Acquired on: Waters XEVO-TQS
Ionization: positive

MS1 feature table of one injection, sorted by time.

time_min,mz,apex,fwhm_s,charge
2.16,226.736,3.0e7,26,-
2.16,226.673,3.0e7,26,-
2.16,172.928,2.9e7,14,-
2.16,226.610,2.9e7,26,-
2.16,96.815,2.9e7,64,-
2.16,189.184,2.8e7,10,-
2.16,188.365,2.6e7,12,-
2.16,172.802,2.6e7,16,-
2.16,226.547,2.6e7,24,-
2.16,226.484,2.3e7,26,-
2.16,188.302,2.2e7,10,-
2.16,227.240,2.2e7,26,-
2.16,242.992,2.2e7,18,-
2.16,167.005,2.1e7,10,-
2.16,242.677,2.1e7,18,-
2.16,242.866,2.1e7,20,-
2.16,243.055,2.1e7,22,-
2.16,242.803,2.0e7,20,-
2.16,173.180,2.0e7,14,-
2.16,242.929,1.9e7,20,-
2.16,167.131,1.8e7,10,-
2.16,166.753,1.8e7,10,-
2.16,166.879,1.8e7,10,-
2.16,166.564,1.8e7,8,-
2.16,167.068,1.7e7,10,-
2.16,185.907,1.7e7,8,-
2.16,243.181,1.7e7,16,-
2.16,166.501,1.5e7,8,-
2.16,166.690,1.5e7,12,-
2.16,186.096,1.5e7,8,-
2.16,242.425,1.3e7,16,-
2.19,188.869,4.6e7,12,-
2.19,155.160,4.3e7,18,-
2.19,154.530,4.3e7,18,-
2.19,154.593,4.2e7,18,-
2.19,188.743,4.2e7,12,-
2.19,188.995,4.2e7,12,-
2.19,188.554,4.2e7,10,-
2.19,188.932,4.2e7,12,-
2.19,189.058,4.0e7,12,-
2.19,188.680,3.9e7,14,-
2.19,154.467,3.8e7,18,-
2.19,155.223,3.8e7,18,-
2.19,188.617,3.7e7,12,-
2.19,136.761,3.6e7,16,-
2.19,136.887,3.6e7,16,-
2.19,136.698,3.6e7,16,-
2.19,137.076,3.5e7,16,-
2.19,137.013,3.5e7,16,-
2.19,189.121,3.5e7,12,-
2.19,136.572,3.4e7,16,-
2.19,137.139,3.4e7,16,-
2.19,188.491,3.4e7,12,-
2.19,136.824,3.3e7,18,-
2.19,136.950,3.3e7,18,-
2.19,188.428,3.1e7,12,-
2.19,84.906,3.1e7,24,-
2.19,136.635,3.1e7,16,-
2.19,85.095,3.1e7,22,-
2.19,154.404,3.1e7,16,-
2.19,84.717,3.0e7,22,-
2.19,172.865,3.0e7,16,-
2.19,137.202,2.9e7,16,-
2.19,84.780,2.9e7,26,-
2.19,85.032,2.9e7,24,-
2.19,84.654,2.9e7,22,-
2.19,84.843,2.9e7,26,-
2.19,84.969,2.8e7,22,-
2.19,136.509,2.8e7,16,-
2.19,172.487,2.8e7,14,-
2.19,172.739,2.7e7,16,-
2.19,172.676,2.7e7,16,-
2.19,84.591,2.6e7,22,-
2.19,172.613,2.6e7,14,-
2.19,172.550,2.6e7,18,-
2.19,173.054,2.6e7,14,-
2.19,85.158,2.6e7,22,-
2.19,173.117,2.5e7,14,-
2.19,172.991,2.5e7,16,-
2.19,84.465,2.4e7,24,-
2.19,136.446,2.4e7,18,-
2.19,155.286,2.3e7,16,-
2.19,172.424,2.3e7,14,-
2.19,137.265,1.9e7,10,-
2.19,172.361,1.9e7,12,-
2.19,85.221,1.8e7,20,-
2.19,84.402,1.8e7,20,-
2.22,132.351,3.5e7,16,-
2.22,169.084,3.2e7,16,-
2.22,168.769,3.1e7,16,-
2.22,169.021,2.9e7,20,-
2.22,168.958,2.9e7,18,-
2.22,84.528,2.8e7,22,-
2.22,169.147,2.6e7,18,-
2.22,131.343,2.5e7,16,-
2.22,169.210,2.4e7,14,-
2.22,150.938,2.1e7,134,-
2.22,173.936,2.1e7,178,-
2.22,150.434,2.1e7,20,-
2.22,150.875,1.9e7,134,-
2.22,151.001,1.9e7,134,-
2.22,150.497,1.8e7,134,-
2.22,151.127,1.8e7,134,-
2.22,169.273,1.6e7,14,-
2.22,151.190,1.5e7,134,-
2.26,150.371,3.4e7,138,-
2.26,317.908,9.7e6,16,-
2.29,171.038,4.6e7,20,-
2.29,170.912,4.6e7,20,2
2.29,170.723,4.5e7,20,-
2.29,170.659,4.5e7,20,-
2.29,170.533,4.4e7,20,-
2.29,170.596,4.3e7,20,-
2.29,171.164,4.1e7,20,-
2.29,170.470,3.8e7,20,-
2.29,171.290,2.1e7,18,-
2.29,152.702,1.1e7,18,-
2.29,152.891,1.1e7,18,-
2.29,152.954,1.1e7,18,-
2.29,152.828,1.1e7,18,-
2.29,152.576,1.0e7,18,-
2.29,153.017,1.0e7,18,-
2.29,152.765,1.0e7,16,-
2.29,152.450,9.7e6,16,-
2.29,152.639,9.7e6,18,-
2.29,122.963,9.3e6,14,-
2.29,122.837,9.3e6,14,-
2.29,156.105,9.2e6,32,-
2.29,122.900,8.3e6,16,-
2.32,171.227,3.2e7,20,-
2.36,170.344,1.6e7,18,-
2.36,123.089,8.3e6,14,-
2.36,171.920,5.3e6,10,-
2.36,171.983,4.8e6,12,-
2.42,171.101,4.4e7,20,-
2.42,170.407,3.0e7,18,-
2.42,171.353,1.4e7,18,2
2.42,122.774,7.4e6,20,-
2.62,263.974,7.1e6,24,-
2.62,263.848,6.7e6,16,-
2.62,264.037,6.0e6,10,-
2.62,263.722,5.5e6,10,-
2.69,226.799,4.4e7,16,2
2.69,226.862,4.4e7,16,2
2.69,226.736,4.2e7,16,-
2.69,226.988,4.2e7,16,-
2.69,227.051,4.1e7,14,-
2.69,226.925,4.0e7,16,-
2.69,226.610,3.9e7,16,-
2.69,226.547,3.6e7,16,-
2.69,227.177,3.4e7,16,-
2.69,226.484,3.2e7,16,-
2.69,227.240,2.8e7,16,-
2.69,226.421,2.5e7,16,-
2.69,226.358,1.6e7,12,-
2.69,242.803,9.2e6,36,-
2.72,227.114,4.0e7,16,-
2.72,226.673,4.0e7,16,-
2.76,133.107,3.7e7,100,-
2.76,133.170,3.2e7,104,-
2.76,159.759,3.1e7,16,-
2.76,96.941,3.0e7,24,-
2.76,159.885,3.0e7,16,-
2.76,97.004,3.0e7,24,-
2.76,159.570,2.9e7,16,-
2.76,132.477,2.8e7,112,-
2.76,159.633,2.8e7,16,-
2.76,159.948,2.8e7,18,-
2.76,159.696,2.6e7,16,-
2.76,133.233,2.5e7,108,-
2.76,159.444,2.4e7,16,-
2.76,160.200,2.1e7,16,-
2.76,160.263,1.4e7,16,-
2.76,97.256,1.4e7,30,-
2.76,194.854,1.4e7,12,-
2.76,194.791,1.3e7,12,-
2.76,195.169,1.3e7,12,-
2.76,194.665,1.3e7,12,-
2.76,195.232,1.2e7,12,-
2.76,194.602,1.2e7,8,-
2.76,169.714,8.0e6,18,-
2.76,141.739,7.5e6,8,-
2.79,132.729,4.1e7,96,-
2.79,132.855,4.0e7,102,-
2.79,132.792,4.0e7,100,-
2.79,132.981,3.8e7,112,-
2.79,133.044,3.8e7,102,-
2.79,132.603,3.4e7,106,-
2.79,132.540,3.4e7,100,-
2.79,96.878,3.1e7,22,-
2.79,96.689,3.1e7,24,-
2.79,178.283,3.1e7,18,-
2.79,160.074,3.0e7,18,-
2.79,177.338,3.0e7,14,-
2.79,97.067,3.0e7,24,-
2.79,159.822,3.0e7,16,2
2.79,96.626,3.0e7,24,-
2.79,96.752,3.0e7,24,-
2.79,97.130,2.9e7,20,-
2.79,96.815,2.9e7,28,-
2.79,160.011,2.8e7,16,-
2.79,132.414,2.7e7,102,-
2.79,159.507,2.7e7,16,-
2.79,96.563,2.6e7,24,-
2.79,160.137,2.6e7,16,-
2.79,97.193,2.4e7,22,-
2.79,96.500,2.1e7,28,-
2.79,159.381,2.0e7,18,-
2.79,113.449,1.7e7,24,-
2.79,96.374,1.5e7,22,-
2.79,195.043,1.4e7,12,-
2.79,194.980,1.4e7,14,-
2.79,194.728,1.3e7,14,-
2.79,195.106,1.3e7,14,-
2.79,194.917,1.2e7,12,-
2.79,113.386,1.2e7,18,-
2.79,194.539,1.1e7,10,-
2.79,169.651,1.1e7,12,-
2.79,242.740,9.5e6,30,-
2.79,242.677,9.1e6,38,-
2.79,179.039,7.6e6,10,-
2.79,215.836,7.4e6,8,-
2.82,132.918,4.1e7,104,-
2.82,132.666,3.6e7,106,-
2.82,96.437,2.0e7,24,-
2.82,133.296,1.4e7,106,-
2.82,169.399,1.0e7,52,-
2.82,182.757,9.5e6,10,-
2.82,242.992,9.0e6,46,-
2.82,169.903,8.2e6,18,-
2.86,156.798,3.1e7,14,-
2.86,156.546,3.0e7,14,-
2.86,156.924,2.9e7,16,-
2.86,156.735,2.9e7,14,-
2.86,157.050,2.9e7,14,-
2.86,156.987,2.8e7,14,-
2.86,156.861,2.7e7,16,-
2.86,156.672,2.7e7,14,-
2.86,156.483,2.7e7,14,-
2.86,157.113,2.7e7,16,-
2.86,156.609,2.5e7,16,-
2.86,157.176,2.3e7,16,-
2.86,156.420,2.3e7,16,-
2.86,157.239,1.7e7,16,-
2.86,156.357,1.6e7,12,-
2.86,112.945,1.3e7,12,-
2.86,112.882,1.2e7,12,-
2.86,112.630,1.2e7,12,-
2.86,113.008,1.2e7,10,-
2.86,112.756,1.1e7,10,-
2.86,112.693,1.0e7,10,-
2.86,242.929,9.5e6,44,-
2.86,113.134,9.5e6,8,-
2.86,138.841,9.2e6,20,-
2.86,242.614,8.9e6,26,-
2.86,182.883,8.8e6,18,-
2.86,242.488,8.4e6,38,-
2.86,242.551,8.4e6,40,-
2.89,185.088,4.6e7,16,-
2.89,184.962,4.5e7,16,-
2.89,184.899,4.3e7,18,2
2.89,184.836,4.3e7,16,2
2.89,185.025,4.2e7,16,-
2.89,184.773,4.2e7,16,-
2.89,184.710,4.2e7,16,-
2.89,185.151,4.0e7,18,-
2.89,184.647,4.0e7,16,-
2.89,184.521,3.9e7,16,-
2.89,184.584,3.4e7,18,-
2.89,185.214,3.2e7,18,-
2.89,184.458,3.1e7,16,-
2.89,185.277,2.5e7,16,-
2.89,184.395,2.4e7,16,-
2.89,113.071,1.3e7,14,-
2.89,112.819,1.2e7,12,-
2.89,242.866,1.1e7,38,-
2.89,157.302,1.1e7,8,-
2.89,138.904,9.8e6,16,-
2.89,138.652,9.3e6,16,-
2.89,138.967,9.3e6,20,-
2.89,258.555,9.1e6,64,-
2.89,243.118,9.0e6,34,-
2.89,186.096,8.9e6,14,-
2.89,243.055,8.7e6,36,-
2.89,139.093,8.0e6,16,-
2.92,150.749,1.8e7,134,-
2.92,258.996,1.2e7,14,-
2.92,258.744,1.2e7,18,-
2.92,259.122,1.2e7,12,-
2.92,258.681,1.1e7,66,-
2.92,258.870,1.1e7,72,-
2.92,259.059,1.1e7,70,-
2.92,258.492,1.0e7,10,-
2.92,258.618,1.0e7,72,-
2.92,186.159,8.7e6,10,-
2.96,217.978,1.5e7,40,-
2.96,217.852,1.4e7,42,-
2.96,217.663,1.4e7,38,-
2.96,258.807,1.3e7,64,-
2.96,258.933,1.2e7,66,-
2.96,185.970,9.3e6,14,-
2.96,118.111,8.7e6,8,-
2.99,218.041,1.4e7,38,-
2.99,217.726,1.4e7,40,-
2.99,117.985,1.0e7,8,-
2.99,117.859,1.0e7,10,-
2.99,118.048,9.1e6,8,-
2.99,117.922,8.8e6,8,-
2.99,139.030,8.8e6,20,-
2.99,85.284,7.5e6,82,-
2.99,161.901,7.3e6,10,-
3.03,303.479,2.9e7,28,-
3.03,486.075,2.6e7,44,-
3.03,173.558,1.7e7,180,-
3.03,174.188,1.7e7,170,-
3.03,150.623,1.7e7,134,-
3.03,217.600,1.5e7,38,-
3.03,218.104,1.5e7,38,-
3.03,174.251,1.1e7,168,-
3.03,185.907,9.4e6,16,-
3.03,185.655,8.7e6,12,-
3.03,240.409,8.4e6,62,-
3.06,200.399,3.5e7,20,-
3.06,201.281,3.5e7,18,2
3.06,485.949,2.6e7,44,2
3.06,486.390,2.5e7,42,-
3.06,485.886,2.4e7,46,-
3.06,486.516,2.0e7,44,-
3.06,173.810,1.9e7,176,-
3.06,174.125,1.9e7,152,-
3.06,200.336,1.8e7,18,-
3.06,487.146,1.1e7,78,-
3.06,202.100,9.5e6,12,-
3.06,201.974,8.9e6,16,-
3.06,174.314,8.5e6,28,-
3.06,201.596,7.5e6,12,-
3.09,200.462,4.4e7,20,-
3.09,458.541,2.6e7,46,2
3.09,150.686,1.9e7,134,-
3.09,201.911,9.3e6,16,-
3.09,202.037,8.0e6,14,-
3.09,201.533,7.0e6,12,-
3.13,151.064,1.8e7,120,-
3.13,457.596,1.2e7,76,-
3.13,226.736,8.1e6,14,-
3.13,151.316,7.0e6,16,-
3.16,167.320,4.5e7,80,-
3.16,217.474,9.6e6,32,-
3.16,217.411,7.6e6,28,-
3.19,217.789,1.4e7,40,-
3.19,218.230,1.2e7,30,-
3.19,487.020,9.9e6,72,-
3.19,96.374,6.7e6,22,-
3.23,487.398,9.9e6,40,-
3.26,217.915,1.6e7,40,-
3.26,459.549,9.8e6,24,-
3.29,218.167,1.4e7,36,-
3.29,217.537,1.2e7,40,-
3.33,151.253,1.1e7,132,-
3.33,258.996,9.6e6,56,-
3.36,144.637,5.9e6,10,-
3.36,144.511,5.8e6,8,-
3.39,361.698,2.2e7,60,-
3.39,361.950,1.8e7,62,-
3.39,362.328,1.7e7,58,-
3.39,361.887,1.6e7,60,-
3.39,246.206,8.8e6,12,-
3.39,245.386,7.5e6,16,-
3.39,144.952,6.6e6,8,-
3.39,326.351,6.6e6,12,-
3.39,144.826,6.3e6,10,-
3.39,144.574,5.5e6,10,-
3.43,191.767,2.5e7,38,-
3.43,191.515,1.9e7,38,-
3.43,191.452,1.8e7,40,-
3.43,214.387,1.5e7,20,-
3.43,192.271,1.5e7,36,-
3.43,191.389,1.3e7,40,-
3.43,208.023,9.5e6,16,-
3.43,207.897,8.8e6,18,-
3.43,207.960,8.7e6,18,-
3.43,208.149,7.6e6,18,-
3.43,487.398,6.8e6,28,-
3.46,214.954,3.4e7,16,-
3.46,214.828,3.2e7,18,2
3.46,214.891,3.2e7,18,2
3.46,215.017,3.1e7,18,-
3.46,214.702,3.0e7,18,-
3.46,215.080,3.0e7,18,-
3.46,214.765,3.0e7,18,-
3.46,214.639,2.9e7,18,-
3.46,191.830,2.9e7,36,2
3.46,215.143,2.8e7,18,-
3.46,214.576,2.6e7,18,-
3.46,191.956,2.6e7,36,-
3.46,192.019,2.6e7,38,-
3.46,214.513,2.5e7,18,-
3.46,191.893,2.5e7,40,-
3.46,192.145,2.4e7,38,-
3.46,191.704,2.4e7,36,-
